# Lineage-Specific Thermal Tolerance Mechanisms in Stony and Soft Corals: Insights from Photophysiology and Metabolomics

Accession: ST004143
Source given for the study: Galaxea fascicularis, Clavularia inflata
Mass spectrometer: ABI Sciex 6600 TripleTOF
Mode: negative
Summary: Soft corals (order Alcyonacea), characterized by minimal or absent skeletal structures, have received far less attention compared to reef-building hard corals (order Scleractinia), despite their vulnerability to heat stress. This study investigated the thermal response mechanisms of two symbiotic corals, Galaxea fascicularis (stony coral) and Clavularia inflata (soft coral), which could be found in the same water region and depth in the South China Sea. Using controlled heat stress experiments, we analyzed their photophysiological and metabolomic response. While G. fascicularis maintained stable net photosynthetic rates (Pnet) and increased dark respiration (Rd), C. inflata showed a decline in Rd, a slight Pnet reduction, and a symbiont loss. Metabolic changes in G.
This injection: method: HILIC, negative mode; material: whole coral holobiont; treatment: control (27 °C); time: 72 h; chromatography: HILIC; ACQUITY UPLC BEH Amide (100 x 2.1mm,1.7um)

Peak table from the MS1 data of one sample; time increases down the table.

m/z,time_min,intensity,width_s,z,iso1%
99.925,0.02,1.5e4,23,-,-
94.980,0.04,1.5e4,22,-,-
502.853,0.18,1.9e3,2,-,-
417.872,0.18,1.9e3,13,-,-
316.889,0.20,2.4e3,11,-,-
485.139,0.22,2.3e3,3,-,-
289.085,0.23,8.2e3,3,1,20
317.081,0.25,2.2e3,2,-,-
209.948,0.29,2.4e3,19,1,8
409.106,0.31,9.6e3,2,1,25
472.102,0.31,2.0e3,2,-,-
384.445,0.35,5.6e3,2,-,-
384.941,0.36,3.5e4,3,2,25
383.943,0.36,2.8e4,3,-,-
385.941,0.36,2.6e4,3,2,26
367.962,0.36,2.0e4,3,-,-
366.963,0.36,1.9e4,3,-,-
283.068,0.36,1.7e4,2,-,-
652.960,0.36,1.5e4,2,1,19
332.061,0.36,1.3e4,3,-,-
114.935,0.36,1.3e4,23,-,-
368.960,0.36,1.3e4,3,1,26
386.939,0.36,1.0e4,2,-,-
382.944,0.36,1.0e4,2,-,-
656.955,0.36,9.0e3,2,-,-
413.891,0.36,8.2e3,2,-,-
414.890,0.36,7.6e3,2,-,-
365.964,0.36,7.1e3,2,-,-
412.893,0.36,5.8e3,2,-,-
650.964,0.36,5.5e3,2,-,-
339.088,0.36,5.4e3,3,-,-
747.226,0.37,2.5e4,3,-,-
877.288,0.37,2.3e4,3,1,42
282.068,0.37,2.2e4,3,-,-
333.061,0.37,2.1e4,3,-,-
833.263,0.37,1.5e4,3,1,47
738.227,0.37,1.5e4,3,-,-
334.059,0.37,1.3e4,3,-,-
694.201,0.37,1.0e4,3,-,-
205.055,0.37,9.8e3,3,-,-
413.109,0.37,8.2e3,3,-,-
263.067,0.38,3.7e4,3,-,-
279.061,0.38,3.7e4,3,-,-
748.243,0.38,3.5e4,3,1,36
406.125,0.38,3.4e4,3,-,-
109.004,0.38,3.2e4,3,-,-
569.150,0.38,3.1e4,3,-,-
223.035,0.38,3.1e4,3,-,-
563.195,0.38,2.6e4,3,-,-
163.051,0.38,2.4e4,3,-,-
234.331,0.38,2.4e4,3,-,-
452.117,0.38,2.3e4,3,-,-
655.220,0.38,2.2e4,3,-,-
260.066,0.38,1.8e4,4,-,-
388.113,0.38,1.8e4,3,-,-
639.194,0.38,1.7e4,3,-,-
154.991,0.38,1.7e4,3,-,-
442.126,0.38,1.6e4,3,-,-
494.140,0.38,1.6e4,3,-,-
508.154,0.38,1.5e4,3,-,-
362.101,0.38,1.4e4,4,-,-
428.110,0.38,1.4e4,3,-,-
531.169,0.38,1.4e4,3,-,-
274.035,0.38,1.3e4,3,-,-
205.025,0.38,1.2e4,6,-,-
374.100,0.38,1.1e4,3,-,-
736.243,0.38,1.1e4,3,-,-
722.230,0.38,1.0e4,3,-,-
586.168,0.38,1.0e4,3,-,-
780.270,0.38,1.0e4,3,-,-
415.122,0.38,1.0e4,4,-,-
200.055,0.38,9.9e3,3,-,-
65.014,0.38,9.3e3,3,-,-
329.087,0.38,9.1e3,3,-,-
277.011,0.38,9.1e3,4,-,-
326.087,0.38,8.7e3,3,-,-
463.141,0.38,8.4e3,4,-,-
368.055,0.38,8.3e3,3,-,-
195.020,0.38,7.3e3,3,-,-
336.076,0.38,7.0e3,3,-,-
454.133,0.38,6.9e3,3,-,-
98.950,0.38,6.9e3,3,-,-
622.177,0.38,6.6e3,3,-,-
305.079,0.38,4.9e3,4,-,-
215.055,0.39,3.8e4,3,-,-
408.138,0.39,3.6e4,3,-,-
213.074,0.39,3.5e4,3,-,-
361.104,0.39,3.5e4,8,-,-
472.136,0.39,3.3e4,3,-,-
601.447,0.39,3.2e4,2,-,-
359.088,0.39,3.1e4,3,-,-
571.402,0.39,3.1e4,2,-,-
516.159,0.39,3.0e4,3,-,-
356.096,0.39,2.8e4,3,-,-
517.354,0.39,2.7e4,3,-,-
389.099,0.39,2.5e4,3,-,-
343.102,0.39,2.5e4,3,-,-
128.988,0.39,2.4e4,3,-,-
671.221,0.39,2.3e4,3,1,33
801.627,0.39,2.2e4,3,-,-
215.353,0.39,2.2e4,3,-,-
113.965,0.39,2.1e4,3,-,-
461.121,0.39,1.7e4,3,-,-
433.133,0.39,1.7e4,3,-,-
335.087,0.39,1.6e4,3,-,-
773.594,0.39,1.5e4,3,-,-
199.061,0.39,1.5e4,3,-,-
527.175,0.39,1.4e4,2,-,-
692.121,0.39,1.4e4,3,-,-
207.069,0.39,1.4e4,3,-,-
191.010,0.39,1.3e4,3,-,-
490.145,0.39,1.1e4,4,-,-
641.201,0.39,1.1e4,4,-,-
402.127,0.39,1.0e4,3,-,-
188.046,0.39,9.9e3,3,-,-
248.058,0.39,9.7e3,3,-,-
201.040,0.39,9.7e3,3,-,-
617.204,0.39,9.6e3,3,-,-
353.096,0.39,9.6e3,4,-,-
340.103,0.39,9.5e3,3,-,-
360.117,0.39,8.1e3,3,-,-
484.137,0.39,7.5e3,3,-,-
623.191,0.39,7.1e3,3,-,-
281.113,0.39,6.9e3,3,-,-
460.135,0.39,4.9e3,4,-,-
378.095,0.39,4.1e3,3,-,-
421.225,0.41,2.8e4,3,-,-
349.102,0.41,2.3e4,6,-,-
847.644,0.41,1.9e4,2,-,-
346.103,0.41,1.5e4,4,-,-
455.153,0.41,1.5e4,3,-,-
313.103,0.41,1.5e4,3,-,-
298.089,0.41,1.4e4,6,-,-
833.633,0.41,1.4e4,2,-,-
326.117,0.41,1.2e4,3,-,-
399.086,0.41,1.2e4,3,-,-
619.298,0.41,1.2e4,3,-,-
492.155,0.41,1.1e4,4,-,-
545.181,0.41,1.0e4,3,-,-
505.157,0.41,9.4e3,8,-,-
166.014,0.41,8.8e3,4,-,-
415.185,0.41,7.9e3,3,-,-
285.061,0.41,7.8e3,3,-,-
569.388,0.41,7.0e3,3,-,-
347.095,0.41,6.4e3,4,-,-
615.190,0.41,5.8e3,3,-,-
501.159,0.41,5.2e3,4,-,-
337.204,0.42,3.9e4,4,-,-
112.005,0.42,3.8e4,4,-,-
707.510,0.42,3.6e4,3,1,36
218.118,0.42,3.1e4,4,-,-
493.333,0.42,3.1e4,3,-,-
649.481,0.42,2.7e4,4,1,39
298.002,0.42,2.7e4,4,-,-
677.466,0.42,2.7e4,3,-,-
262.107,0.42,1.9e4,4,-,-
544.157,0.42,1.6e4,8,-,-
637.307,0.42,8.4e3,4,-,-
373.149,0.42,8.4e3,4,-,-
139.597,0.42,6.9e3,3,-,-
328.129,0.43,2.8e4,4,-,-
665.423,0.43,2.6e4,3,1,39
271.072,0.43,1.9e4,4,-,-
631.435,0.43,1.3e4,4,-,-
655.434,0.43,1.0e4,4,-,-
477.303,0.43,8.1e3,3,-,-
669.449,0.43,8.0e3,3,-,-
479.281,0.43,7.9e3,3,-,-
263.130,0.43,7.5e3,3,-,-
649.433,0.43,7.0e3,3,-,-
695.473,0.44,3.2e4,3,1,42
223.100,0.44,3.2e4,4,-,-
627.406,0.44,3.1e4,3,1,37
723.506,0.44,3.1e4,4,-,-
641.421,0.44,3.0e4,4,1,46
603.406,0.44,3.0e4,4,1,35
639.405,0.44,2.5e4,3,-,-
613.390,0.44,2.4e4,4,-,-
625.391,0.44,2.0e4,3,-,-
555.299,0.44,1.8e4,3,-,-
371.099,0.44,1.4e4,4,-,-
751.535,0.44,9.9e3,3,-,-
375.082,0.44,9.1e3,5,-,-
381.121,0.44,6.2e3,4,-,-
563.592,0.44,4.0e3,3,-,-
269.131,0.45,2.6e4,3,-,-
440.803,0.45,2.6e4,4,-,-
277.147,0.45,2.4e4,4,-,-
560.873,0.45,2.2e4,6,-,-
159.029,0.45,1.7e4,4,-,-
244.061,0.45,1.5e4,4,-,-
539.270,0.45,1.5e4,3,-,-
652.411,0.45,1.3e4,4,-,-
330.108,0.45,1.0e4,4,-,-
562.871,0.45,1.0e4,4,-,-
667.432,0.45,9.9e3,3,-,-
739.499,0.45,8.5e3,3,-,-
425.254,0.45,8.3e3,3,-,-
407.110,0.45,7.7e3,3,-,-
478.148,0.45,7.1e3,4,-,-
